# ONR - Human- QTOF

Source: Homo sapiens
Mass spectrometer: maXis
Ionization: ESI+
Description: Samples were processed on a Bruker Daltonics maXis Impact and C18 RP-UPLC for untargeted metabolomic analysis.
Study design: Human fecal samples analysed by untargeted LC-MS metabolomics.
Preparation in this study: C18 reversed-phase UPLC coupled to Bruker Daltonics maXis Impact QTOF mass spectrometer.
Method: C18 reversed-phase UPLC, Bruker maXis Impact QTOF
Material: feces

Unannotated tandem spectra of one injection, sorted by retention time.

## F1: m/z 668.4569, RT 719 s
mz,intensity
668.4604,100
311.2918,18
497.2730,13
553.3387,13
267.1197,8
666.3996,7
359.2230,7
609.4061,7
195.1001,7
665.4581,7
496.2742,7
666.6471,7
342.2223,6
416.3107,6
221.1135,5
603.4058,5
145.0292,5
211.0916,5

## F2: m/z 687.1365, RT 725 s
mz,intensity
687.1364,100
685.4360,41
615.4973,4
616.5008,4
617.5013,2
685.5626,1

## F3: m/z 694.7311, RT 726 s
mz,intensity
694.7289,100
559.5166,11
560.5241,5
221.1158,3
123.0445,3
691.9242,3
239.1207,3
235.1357,3
319.1867,3
383.2243,3
662.2035,2
137.0546,2
251.1303,2

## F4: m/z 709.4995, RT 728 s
mz,intensity
641.5121,100
642.5210,46
686.8018,35
687.1358,31
687.4702,28
643.5209,12
687.8092,7
688.1401,5
694.4768,5
707.3312,5
706.4745,5
707.4980,4
694.7366,4
694.9847,4
707.3886,4
707.9665,4
707.7057,3
695.2258,3

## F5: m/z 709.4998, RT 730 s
mz,intensity
641.5126,100
642.5154,46
687.1326,45
686.8044,35
687.4720,27
687.8040,21
707.4739,14
706.4861,13
707.9675,12
643.5179,11
707.7217,7
688.1401,7
694.4751,6
709.5001,6
123.0418,6
195.1007,5
169.0482,4
181.0784,4

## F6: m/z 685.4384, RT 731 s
mz,intensity
685.4403,100
615.4985,34
616.4993,17
409.2643,5
683.4400,5
380.2459,4
193.1197,4
617.4960,4
683.3522,4
447.2964,4
438.2926,3
621.4222,3
429.2830,3
679.4599,3
496.3206,3
325.1668,3
496.8323,3
283.2721,3

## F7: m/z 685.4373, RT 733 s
mz,intensity
685.4395,100
615.4949,30
616.5020,11
683.4274,7
682.5812,6
409.2652,5
123.0407,4
117.0916,4
679.4614,4
467.3091,4
525.3452,4
438.2938,4
163.0755,4
389.2519,3
563.3686,3
158.9602,3
81.0310,3
321.1647,3

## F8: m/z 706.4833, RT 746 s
mz,intensity
706.4839,100
639.5324,2
687.4692,1
525.3511,1
181.0819,1
438.7938,1
123.0425,1
703.5619,1
158.9631,1
694.7318,1
704.4756,1
704.7238,1
99.0816,1
339.1180,1
389.2656,1
704.5630,1
583.4783,1
704.8549,1

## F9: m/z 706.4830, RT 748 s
mz,intensity
706.4839,100
639.5297,1
703.5541,1
640.5339,1
197.0801,1
337.1635,1
90.9772,1
389.2497,1
525.8566,1
179.0632,1
181.0809,1
563.3742,1
691.1523,1

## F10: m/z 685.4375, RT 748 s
mz,intensity
685.4380,100
683.4338,15
683.4943,9
173.1550,8
682.5667,8
237.1074,7
123.0419,6
341.1579,6
195.0991,6
293.1357,6

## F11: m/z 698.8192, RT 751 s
mz,intensity
695.2335,100
695.4829,42
695.7393,30
438.2916,22
694.9848,21
447.2924,20
525.3531,18
389.2556,17
525.8524,16
695.9859,13
409.2614,12
467.8092,11
554.3719,11
117.0928,10
496.8337,10
583.3958,10
496.3310,9
351.2239,9

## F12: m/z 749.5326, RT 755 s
mz,intensity
703.5267,100
704.5311,48
419.2528,14
705.5365,8
706.4847,7
706.8165,5
706.1486,5
747.4921,5
747.7420,4
329.2390,3
706.5374,3
